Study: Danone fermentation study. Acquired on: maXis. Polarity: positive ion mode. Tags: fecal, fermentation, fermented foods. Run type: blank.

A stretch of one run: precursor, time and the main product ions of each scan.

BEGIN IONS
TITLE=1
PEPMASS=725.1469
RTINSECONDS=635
725.1432 489
723.5827 63
722.4666 62
721.5153 71
706.8156 69
706.4852 246
706.1553 148
705.4764 182
687.4388 120
686.4437 500
686.3900 58
685.4389 999
226.9508 141
90.9780 71
END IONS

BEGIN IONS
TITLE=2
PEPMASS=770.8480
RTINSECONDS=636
768.0255 80
767.7778 107
753.5101 53
634.8771 141
566.8882 300
498.9041 319
430.9101 344
427.9819 52
362.9248 303
294.9362 49
227.9552 55
226.9506 999
158.9636 377
90.9764 61
END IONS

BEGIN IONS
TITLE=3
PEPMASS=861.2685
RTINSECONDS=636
861.2665 999
859.6229 97
859.2860 63
859.0796 55
857.7263 37
852.1653 37
837.5348 37
811.7853 49
515.8995 37
252.8779 39
226.9514 235
218.9230 48
200.1187 36
184.8894 48
END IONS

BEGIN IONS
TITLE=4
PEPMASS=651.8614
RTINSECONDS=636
649.4488 155
649.3909 124
648.7694 132
648.4421 160
430.9219 90
379.9135 100
362.9253 98
338.0924 98
337.1051 999
337.0667 103
226.9510 369
158.9644 121
107.9676 88
90.9766 140
END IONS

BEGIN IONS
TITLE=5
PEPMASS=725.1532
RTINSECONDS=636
725.1525 586
723.4017 76
721.5142 86
721.4796 69
706.4814 126
706.1476 255
687.4405 120
686.4410 513
685.4366 999
586.9741 63
226.9550 170
216.9234 59
158.9634 89
81.0325 63
END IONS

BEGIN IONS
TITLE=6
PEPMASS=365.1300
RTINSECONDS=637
365.1350 999
363.2419 51
363.1289 13
243.0991 21
227.9556 19
226.9514 274
226.9018 19
226.1444 13
163.0733 12
162.9881 12
159.9634 34
158.9627 325
91.9798 12
90.9763 246
END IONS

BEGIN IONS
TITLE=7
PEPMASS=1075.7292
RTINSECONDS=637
1075.7220 679
1053.2231 59
1052.7058 78
838.8462 61
770.8494 152
702.8726 112
634.8812 97
566.8727 64
430.9124 304
362.9283 239
294.9343 125
226.9508 999
158.9639 173
87.0462 86
END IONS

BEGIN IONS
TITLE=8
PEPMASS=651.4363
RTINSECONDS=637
651.4422 716
649.4081 64
648.7731 104
648.4333 276
648.3749 64
648.0953 106
647.7647 126
447.8984 115
430.9117 66
338.1008 250
337.1039 999
243.1638 60
242.9217 80
226.9509 314
END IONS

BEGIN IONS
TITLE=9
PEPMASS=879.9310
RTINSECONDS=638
879.9290 853
865.2579 199
861.6004 524
861.2680 351
860.9437 267
845.0720 264
844.0527 199
362.9292 264
265.9558 182
226.9505 999
217.1080 182
184.8940 167
174.9375 155
158.9628 249
END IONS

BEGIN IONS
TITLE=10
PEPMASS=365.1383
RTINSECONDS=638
365.1352 999
363.2575 18
277.3387 11
228.9550 31
227.9613 22
226.9500 243
226.8914 12
183.1866 10
162.0152 11
158.9647 181
142.1519 11
105.0320 11
91.9824 14
90.9776 167
END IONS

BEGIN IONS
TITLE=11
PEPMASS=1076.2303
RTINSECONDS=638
1076.2244 999
1060.8932 62
1053.2156 70
1048.2681 53
770.8501 157
702.8649 76
566.8964 67
498.8970 85
447.9106 52
430.9113 184
362.9272 281
294.9387 60
241.1111 52
226.9515 634
END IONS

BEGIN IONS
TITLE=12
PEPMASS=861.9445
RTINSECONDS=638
861.9350 999
860.2422 98
860.0534 81
859.9502 88
859.6084 88
858.0862 138
849.1734 98
844.0833 121
787.7545 90
362.9259 154
337.1138 115
226.9495 503
226.9222 92
184.8911 85
END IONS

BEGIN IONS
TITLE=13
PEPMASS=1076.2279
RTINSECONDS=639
1076.2244 999
1053.2545 60
1052.7257 55
770.8492 107
566.8951 130
498.8806 91
430.9160 187
362.9228 238
337.1272 46
336.9268 57
256.9601 47
226.9512 341
175.1117 46
158.9660 75
END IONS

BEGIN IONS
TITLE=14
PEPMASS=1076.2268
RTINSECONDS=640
1076.2299 999
1073.7507 76
1073.2455 46
1053.2126 44
1052.7271 44
838.8324 68
770.8414 115
566.8826 46
498.9099 76
430.9170 261
362.9243 200
295.1590 52
226.9525 533
87.0453 65
END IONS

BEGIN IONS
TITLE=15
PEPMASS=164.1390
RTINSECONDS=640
149.1004 190
148.1078 223
136.1162 273
136.0719 173
135.1059 999
134.0953 198
131.0730 182
END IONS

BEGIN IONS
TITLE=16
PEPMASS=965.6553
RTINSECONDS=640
965.6570 672
963.6863 164
961.1663 134
950.3724 174
938.9824 246
931.1337 180
930.6282 282
430.9247 193
362.9234 160
352.9028 131
337.0952 141
226.9521 999
216.9214 298
158.9672 341
END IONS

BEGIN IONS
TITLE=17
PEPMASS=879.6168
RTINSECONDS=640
875.9200 170
875.6157 163
864.9473 189
861.5929 233
861.2667 692
860.9407 326
844.5538 255
843.5350 163
566.9074 200
362.9232 192
294.9387 229
270.9635 170
226.9513 999
158.9609 303
END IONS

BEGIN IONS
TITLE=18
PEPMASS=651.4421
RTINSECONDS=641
651.4411 343
649.4266 154
648.4315 250
648.1157 96
647.7470 89
647.4337 69
447.9038 83
338.1093 187
337.1038 999
337.0587 57
295.0158 57
226.9527 263
158.9654 67
90.9767 102
END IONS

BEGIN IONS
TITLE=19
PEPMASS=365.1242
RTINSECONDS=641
363.2516 83
344.9461 40
299.0004 31
243.1059 59
230.9887 33
229.1393 30
228.9969 28
228.9553 80
226.9514 999
165.0310 28
161.0241 38
159.9650 38
158.9640 881
90.9766 991
END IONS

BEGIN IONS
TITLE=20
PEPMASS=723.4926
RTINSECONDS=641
721.5074 183
720.6844 86
720.2457 114
687.4588 79
686.4437 397
685.4386 999
467.3036 76
430.9169 83
420.8788 128
362.9346 107
229.1404 93
226.9522 362
216.9160 88
158.9623 143
END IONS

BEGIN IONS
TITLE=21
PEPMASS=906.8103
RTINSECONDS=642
903.1049 89
902.6056 147
879.9235 115
872.5841 110
770.8533 264
702.8766 133
634.8783 123
498.8968 163
430.9152 253
362.9257 411
294.9413 113
226.9511 999
158.9626 269
90.9760 100
END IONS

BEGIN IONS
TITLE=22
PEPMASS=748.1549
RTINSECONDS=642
745.5418 151
745.1755 242
744.8485 336
726.4935 148
726.1655 472
725.8254 666
725.4883 586
725.1443 999
724.8137 754
474.9492 159
362.9359 165
270.9776 250
226.9527 356
158.9624 361
END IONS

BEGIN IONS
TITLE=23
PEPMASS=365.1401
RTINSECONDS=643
365.1366 999
363.2453 37
363.2126 13
363.0623 13
320.8802 14
243.0981 28
228.9512 29
227.9471 11
226.9511 282
163.9991 11
162.9955 18
160.9658 15
158.9638 279
90.9774 269
END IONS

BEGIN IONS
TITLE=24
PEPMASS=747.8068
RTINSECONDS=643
745.1713 206
744.8444 161
726.5012 150
725.8314 427
725.4833 696
725.1500 551
724.8198 999
709.3767 290
437.1912 145
294.9411 155
268.9612 206
243.9421 182
226.9539 427
158.9661 240
END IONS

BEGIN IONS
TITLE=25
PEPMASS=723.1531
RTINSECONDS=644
723.1545 161
721.5194 127
721.4786 194
704.4724 160
686.4387 253
685.4336 999
447.9031 137
430.9101 144
362.9298 154
243.9431 137
226.9534 437
158.9617 129
117.0904 135
87.0433 146
END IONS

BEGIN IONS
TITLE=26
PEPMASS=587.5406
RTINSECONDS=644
587.5469 999
585.5509 84
585.4474 80
585.3831 46
569.2450 38
451.0655 42
273.1790 41
244.9208 38
226.9487 184
216.9229 69
200.9594 63
198.9915 55
159.9397 34
90.9781 73
END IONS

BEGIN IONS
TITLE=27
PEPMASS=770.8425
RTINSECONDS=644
767.7874 76
744.4969 55
726.1899 46
635.8776 54
634.8648 97
566.8913 260
498.8982 455
430.9125 334
362.9261 271
294.9403 87
244.9940 49
226.9518 999
158.9657 260
90.9767 154
END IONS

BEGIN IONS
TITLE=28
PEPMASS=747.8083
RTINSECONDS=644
745.1664 151
744.4950 349
744.1594 132
726.1702 277
725.8201 540
725.4932 683
725.1496 999
724.8163 384
709.3900 165
430.9229 230
362.9257 268
226.9512 613
200.9531 108
90.9791 162
END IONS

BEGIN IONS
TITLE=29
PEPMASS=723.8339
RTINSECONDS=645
721.5081 80
720.4571 75
720.0220 84
718.8550 70
705.4407 83
687.4509 118
686.4534 424
685.4365 999
430.9110 75
420.8819 73
315.1943 67
226.9507 312
158.9641 142
117.0895 81
END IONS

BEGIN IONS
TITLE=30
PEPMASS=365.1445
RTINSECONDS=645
363.2510 73
362.2624 42
342.2314 47
298.2080 31
243.0978 49
228.9547 37
227.9559 45
226.9512 918
191.0416 31
163.0765 30
159.9652 97
158.9644 526
129.9974 41
90.9767 999
END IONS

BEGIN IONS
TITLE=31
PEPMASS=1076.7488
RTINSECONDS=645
1076.7352 999
1074.2504 72
1073.2496 72
1053.2263 101
1052.7358 77
1002.6031 72
770.8589 132
702.8548 120
431.9171 81
430.9131 220
362.9256 239
265.9569 107
226.9528 567
158.9653 95
END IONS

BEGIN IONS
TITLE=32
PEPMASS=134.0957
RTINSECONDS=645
134.0957 999
123.9642 911
121.0953 216
120.0783 128
END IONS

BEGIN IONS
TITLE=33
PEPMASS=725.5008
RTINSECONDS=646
725.4903 999
724.0005 128
723.4886 51
723.1531 25
723.0764 23
722.5145 34
704.7216 21
687.4416 53
686.4432 152
685.4398 340
430.9198 23
226.9464 67
117.0891 25
81.0317 27
END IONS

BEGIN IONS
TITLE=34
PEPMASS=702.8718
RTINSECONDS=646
699.9687 69
699.4645 74
699.2288 52
698.9621 121
669.4225 68
566.8813 78
498.9030 135
430.9162 579
362.9255 344
294.9376 75
228.9559 93
227.9553 90
226.9519 999
158.9641 223
END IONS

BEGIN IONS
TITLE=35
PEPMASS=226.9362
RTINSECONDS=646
211.1232 15
179.9763 12
167.1432 17
166.1635 12
162.9693 10
158.9642 360
158.9346 19
114.0906 15
111.1152 11
108.9892 20
97.1006 15
90.9767 999
87.0448 14
END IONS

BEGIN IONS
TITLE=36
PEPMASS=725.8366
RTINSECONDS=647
725.8337 999
724.2521 147
724.1687 34
723.9915 88
723.8295 36
723.4901 65
705.7944 53
705.4575 53
687.4549 50
686.4461 175
685.4355 396
420.8783 45
226.9509 119
87.0463 41
END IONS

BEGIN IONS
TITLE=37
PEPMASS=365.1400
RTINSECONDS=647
365.1355 999
363.2410 29
308.8288 14
266.9584 11
259.1982 20
243.0981 29
239.2596 15
227.9495 19
226.9517 267
162.9951 14
158.9635 185
158.9439 25
132.9898 12
90.9771 313
END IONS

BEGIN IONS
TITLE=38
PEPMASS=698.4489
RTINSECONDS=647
696.1371 59
695.4901 46
695.2219 41
681.0814 45
634.8595 46
566.8900 94
498.9007 105
430.9125 227
372.0364 47
362.9219 193
337.1004 68
311.2833 41
226.9539 999
158.9641 331
END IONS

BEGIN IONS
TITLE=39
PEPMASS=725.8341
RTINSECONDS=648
725.8319 999
724.2587 118
724.0053 143
723.4922 53
722.5104 43
720.9144 46
717.7307 47
709.4978 43
687.4500 54
686.4379 184
686.2922 39
685.4344 387
158.9621 54
90.9785 41
END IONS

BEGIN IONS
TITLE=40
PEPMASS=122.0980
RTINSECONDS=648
122.0964 999
81.0505 36
80.9364 25
END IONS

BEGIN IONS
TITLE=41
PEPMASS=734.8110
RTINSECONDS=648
704.4648 99
698.9553 129
689.4401 99
528.8668 108
498.9199 172
460.9194 88
430.9135 588
365.1341 97
362.9278 215
305.8753 86
294.9404 113
226.9516 999
158.9648 280
90.9763 215
END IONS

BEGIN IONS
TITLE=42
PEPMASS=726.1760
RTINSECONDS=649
726.1659 999
724.5057 156
724.2469 156
724.1801 51
723.9922 102
723.8342 43
723.7979 43
723.1585 44
706.4955 48
687.4388 78
686.4376 269
685.4399 404
226.9488 93
200.1216 50
END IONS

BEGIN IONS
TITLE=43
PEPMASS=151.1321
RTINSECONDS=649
151.1307 999
136.1073 143
135.1037 838
134.0962 160
120.0802 43
END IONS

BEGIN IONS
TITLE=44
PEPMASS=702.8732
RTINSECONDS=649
699.7258 55
699.4764 88
699.2267 58
698.9666 78
566.8950 142
498.8962 166
431.9189 128
430.9131 762
365.1344 90
362.9259 290
227.9497 59
226.9514 999
158.9648 261
90.9750 65
END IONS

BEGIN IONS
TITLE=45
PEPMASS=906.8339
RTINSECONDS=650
903.1143 104
902.6198 151
880.9317 53
770.8454 91
702.8700 173
634.8692 175
566.8885 144
498.8951 92
430.9128 140
362.9266 253
294.9374 90
227.9518 79
226.9508 999
158.9645 159
END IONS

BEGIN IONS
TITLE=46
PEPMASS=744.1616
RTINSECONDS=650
744.1572 999
742.5032 200
741.6538 127
726.5134 132
726.1835 191
725.8377 361
725.4940 521
725.1525 304
724.2552 261
498.8966 132
430.9112 339
362.9290 174
226.9505 518
150.1283 351
END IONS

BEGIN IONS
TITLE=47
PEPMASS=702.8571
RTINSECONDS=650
699.9777 56
699.9381 55
699.4850 77
698.9454 51
566.8871 90
498.9068 125
430.9136 349
365.1323 60
362.9270 214
294.9414 45
226.9526 999
163.0029 33
158.9643 377
90.9770 35
END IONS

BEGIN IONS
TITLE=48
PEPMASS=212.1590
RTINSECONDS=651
131.0883 177
130.0860 999
123.1145 40
103.9074 57
88.0349 51
END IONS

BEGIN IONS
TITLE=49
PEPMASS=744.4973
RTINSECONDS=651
744.4951 999
742.4921 113
741.4989 121
726.1663 270
725.8397 270
725.4854 134
725.1260 134
724.2553 123
724.0054 152
430.9083 179
336.9278 136
226.9504 311
226.9239 102
150.1262 152
END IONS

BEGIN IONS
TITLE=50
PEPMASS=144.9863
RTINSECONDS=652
131.9616 111
123.9646 34
122.9677 16
121.9657 999
END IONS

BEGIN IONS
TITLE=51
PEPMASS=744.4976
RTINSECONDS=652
744.4985 999
726.4944 89
726.1701 98
725.8274 127
725.5070 132
724.8124 106
723.9921 117
541.9154 86
362.9263 106
294.9392 137
252.8770 84
226.9495 562
150.1270 221
90.9760 134
END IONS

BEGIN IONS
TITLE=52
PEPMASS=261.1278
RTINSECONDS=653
261.1306 999
245.1514 11
205.0735 19
189.0853 24
180.0256 21
178.1208 16
165.0814 26
164.1096 14
161.1335 12
161.0995 16
146.0660 13
137.1084 12
107.9659 22
90.9735 13
END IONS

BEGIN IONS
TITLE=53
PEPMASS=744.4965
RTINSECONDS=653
744.4979 999
742.8475 112
742.5172 95
742.4779 56
728.4540 67
726.1505 59
725.8353 135
725.5042 120
270.9759 92
226.9522 201
200.9510 124
151.1328 64
150.1260 98
87.0415 84
END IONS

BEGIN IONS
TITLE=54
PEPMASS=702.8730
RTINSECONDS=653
700.4705 58
700.4332 43
699.9879 53
699.4644 100
698.9596 54
669.4486 42
566.8937 81
498.9026 120
431.9217 45
430.9142 575
362.9258 218
294.9408 87
226.9503 999
158.9635 363
END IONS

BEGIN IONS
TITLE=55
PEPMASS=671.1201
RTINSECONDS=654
671.1110 327
669.4369 999
668.4500 148
667.7958 239
667.7568 230
667.4434 213
652.1833 157
430.9125 293
362.9195 199
312.2984 182
283.2603 162
226.9524 649
216.9261 142
158.9656 230
END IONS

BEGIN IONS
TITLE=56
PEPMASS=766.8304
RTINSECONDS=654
764.4771 109
763.8252 140
763.5134 159
745.1646 151
744.8216 121
744.4992 109
744.1677 154
498.9005 213
430.9097 323
362.9239 208
226.9527 999
158.9635 388
101.0695 321
90.9752 108
END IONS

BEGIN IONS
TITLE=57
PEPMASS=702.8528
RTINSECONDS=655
699.9642 71
699.4536 129
698.9531 85
566.8925 125
498.9032 132
431.9180 62
430.9166 397
363.9341 42
362.9254 304
294.9337 54
227.9547 65
226.9513 999
158.9634 204
90.9772 68
END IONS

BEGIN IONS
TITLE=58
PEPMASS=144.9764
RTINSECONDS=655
131.9607 126
123.9636 28
121.9656 999
END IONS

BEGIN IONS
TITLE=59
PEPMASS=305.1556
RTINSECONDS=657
305.1562 999
303.1337 53
303.0949 32
288.2238 33
266.0951 24
222.9754 56
213.2389 37
212.2348 78
136.1093 35
104.0078 26
91.0552 45
END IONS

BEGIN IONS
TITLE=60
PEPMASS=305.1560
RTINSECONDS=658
305.1568 999
303.1253 20
238.0691 15
213.2470 16
212.2390 26
212.2126 14
210.0911 19
156.1915 12
91.0558 49
END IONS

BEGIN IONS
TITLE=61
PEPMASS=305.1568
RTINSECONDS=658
305.1564 999
286.1359 21
262.1719 17
212.2332 38
171.8408 26
169.0365 19
90.9793 57
END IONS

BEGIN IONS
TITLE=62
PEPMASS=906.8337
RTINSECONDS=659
903.1157 54
902.6036 56
702.8670 116
634.8795 214
566.8911 123
499.8991 52
498.8970 108
430.9129 136
362.9229 342
294.9381 57
227.9522 57
226.9512 999
158.9637 151
90.9759 82
END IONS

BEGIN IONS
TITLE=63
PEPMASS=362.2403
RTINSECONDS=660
362.2430 999
360.3577 29
360.0993 16
319.0261 27
250.2621 17
227.9463 26
226.9508 771
213.9638 16
209.0832 29
164.0795 18
159.9687 19
158.9629 555
158.8559 19
90.9764 567
END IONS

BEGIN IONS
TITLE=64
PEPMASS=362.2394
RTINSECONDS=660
362.2413 999
360.3606 16
360.2567 15
331.3582 11
321.2182 10
227.9670 11
226.9500 341
176.9765 10
159.0117 9
158.9630 250
150.1340 16
100.1104 8
90.9761 206
90.9504 9
END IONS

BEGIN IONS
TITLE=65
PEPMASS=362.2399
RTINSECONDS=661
362.2393 999
360.3594 12
344.7682 10
333.0909 8
295.0934 8
288.0746 7
255.0016 7
246.9142 8
227.9553 16
226.9503 209
184.8891 7
158.9624 207
158.9038 6
90.9761 173
END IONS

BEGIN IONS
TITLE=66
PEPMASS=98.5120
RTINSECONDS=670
97.0101 187
96.0099 842
95.0079 37
93.0018 28
92.9442 21
90.9494 133
89.9625 62
88.9544 22
88.0027 52
87.0049 999
86.0082 41
83.0658 41
77.9985 114
END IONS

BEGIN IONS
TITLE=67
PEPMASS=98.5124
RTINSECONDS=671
97.0089 123
96.0092 999
95.0113 43
90.9471 140
89.9623 41
87.0033 940
79.0006 58
78.0012 58
END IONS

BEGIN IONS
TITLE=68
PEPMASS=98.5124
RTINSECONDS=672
97.0109 226
96.0105 969
95.0092 59
94.9415 29
92.9429 29
90.9472 126
89.9413 39
88.0050 99
87.0534 59
87.0040 999
86.0075 52
84.9487 36
77.9990 136
END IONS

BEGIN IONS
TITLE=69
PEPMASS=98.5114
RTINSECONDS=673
97.0101 330
96.0093 998
90.9478 97
89.9620 46
88.9525 31
88.0056 254
87.9215 32
87.0044 999
77.9991 105
END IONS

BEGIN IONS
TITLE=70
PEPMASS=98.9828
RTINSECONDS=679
98.9840 826
97.0080 80
96.0100 999
95.9871 38
95.8889 34
90.9473 28
89.9625 29
87.0612 34
87.0040 893
86.9830 30
78.0008 69
END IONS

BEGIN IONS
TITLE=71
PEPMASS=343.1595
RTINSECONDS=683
337.8376 58
322.2717 60
319.3660 135
317.8579 69
316.8816 67
310.8717 73
293.3140 77
281.8521 58
278.8812 54
266.8458 69
256.9449 67
163.0748 999
135.0412 54
105.0325 183
END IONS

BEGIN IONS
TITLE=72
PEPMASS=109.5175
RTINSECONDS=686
106.0165 142
99.9455 175
99.0141 256
98.9377 151
97.0156 185
96.0087 938
95.0092 204
90.9455 80
87.0050 999
82.9972 170
78.0016 426
END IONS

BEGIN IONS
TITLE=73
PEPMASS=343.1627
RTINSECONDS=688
324.8632 67
324.2658 50
303.8680 40
295.9601 45
290.3447 52
283.0287 35
280.2043 38
260.8793 42
239.0634 44
212.9841 57
164.0787 159
163.0763 999
105.0526 80
105.0336 238
END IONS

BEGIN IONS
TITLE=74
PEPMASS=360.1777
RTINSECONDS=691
357.8388 100
343.1490 76
336.8148 79
335.8416 112
335.3413 76
320.9101 160
317.8569 112
296.8466 79
238.8827 82
194.9301 91
164.0788 300
163.0744 999
115.9580 76
105.0356 248
END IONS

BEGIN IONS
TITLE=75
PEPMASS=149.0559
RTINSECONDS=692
149.0597 999
135.1043 43
105.0321 281
99.0029 28
END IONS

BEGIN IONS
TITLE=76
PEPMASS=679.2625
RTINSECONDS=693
669.8082 81
640.7131 103
602.7634 96
464.0990 78
460.8545 81
436.2669 72
433.6989 84
365.3153 100
365.1342 999
338.1134 93
337.1075 352
300.6954 78
171.0512 87
115.9578 72
END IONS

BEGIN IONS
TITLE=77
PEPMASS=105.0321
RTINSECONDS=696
105.0334 999
94.9411 86
91.9547 56
END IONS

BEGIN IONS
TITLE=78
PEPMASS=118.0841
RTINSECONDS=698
118.0852 999
76.9343 69
END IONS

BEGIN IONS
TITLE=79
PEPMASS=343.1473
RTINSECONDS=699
341.1268 60
327.0257 86
322.9152 79
320.3734 89
311.8672 70
300.9151 105
274.8612 70
244.8849 101
241.8750 79
240.8475 86
164.0773 222
163.0735 999
116.9757 63
105.0339 859
END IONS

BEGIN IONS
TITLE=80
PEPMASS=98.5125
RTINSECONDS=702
97.0089 285
96.0099 745
90.9494 70
87.0035 999
77.9966 132
END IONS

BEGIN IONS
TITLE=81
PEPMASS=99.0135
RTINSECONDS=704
97.0125 137
96.0096 989
88.9510 98
87.0059 999
78.0013 120
END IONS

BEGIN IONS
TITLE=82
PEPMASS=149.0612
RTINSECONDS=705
149.0590 999
135.1039 28
134.0942 19
131.9243 23
126.9966 21
125.0004 17
122.0157 17
116.0022 16
105.0333 180
104.0062 15
97.0074 17
89.0594 19
88.0739 19
79.1088 25
END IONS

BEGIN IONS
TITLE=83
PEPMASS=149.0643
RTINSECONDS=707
147.0098 262
140.0307 156
138.9747 100
138.9585 131
135.1028 481
122.0183 125
118.9852 162
106.0367 194
105.0331 999
END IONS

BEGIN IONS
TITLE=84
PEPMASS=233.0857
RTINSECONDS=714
216.0352 302
211.9404 420
209.9514 355
205.0248 250
197.1120 408
197.0168 394
194.9791 394
193.9336 368
188.9219 512
172.9549 237
148.9883 289
137.9294 276
105.0313 999
77.0329 276
END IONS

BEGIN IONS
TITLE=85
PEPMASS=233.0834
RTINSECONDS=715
233.0799 999
228.9652 61
216.0258 50
215.0169 99
211.0525 50
209.0113 66
193.9258 83
188.9232 116
178.9980 88
164.9707 55
160.9922 66
148.9712 61
106.0359 74
105.0348 72
END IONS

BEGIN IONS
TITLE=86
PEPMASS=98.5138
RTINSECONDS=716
96.0081 758
87.0040 999
74.9534 101
END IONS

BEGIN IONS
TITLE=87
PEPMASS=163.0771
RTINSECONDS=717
163.0749 999
151.9865 55
141.9775 79
139.9794 89
135.9966 72
135.9856 58
107.0358 62
105.0344 308
105.0133 96
END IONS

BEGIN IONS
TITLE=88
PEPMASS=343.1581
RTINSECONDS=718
312.3581 77
308.9079 55
292.9277 84
281.8929 72
259.7780 58
248.8593 55
197.0491 41
184.9904 58
164.0795 169
163.1787 48
163.0762 999
123.0417 53
105.0327 525
END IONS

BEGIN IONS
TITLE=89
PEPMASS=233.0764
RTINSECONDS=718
233.0780 999
228.9195 66
216.9458 102
215.0233 126
211.0662 99
210.9468 60
209.0718 75
178.9675 75
170.9165 135
133.9477 51
118.9237 66
105.0209 54
93.0707 54
92.9006 60
END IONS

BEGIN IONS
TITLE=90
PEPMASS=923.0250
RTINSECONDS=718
923.0143 999
790.9814 96
789.9926 656
677.9786 544
657.9622 102
565.9615 229
431.9425 59
341.9416 62
321.9241 140
299.9250 61
250.9096 170
247.9325 205
245.9365 69
229.9171 96
END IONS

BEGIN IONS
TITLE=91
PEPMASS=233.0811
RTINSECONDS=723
217.0947 535
215.0076 535
211.9507 372
211.8609 395
209.1550 441
209.1373 511
209.0733 441
201.9229 627
180.1080 418
178.9996 860
163.0777 465
162.8938 558
105.0340 999
END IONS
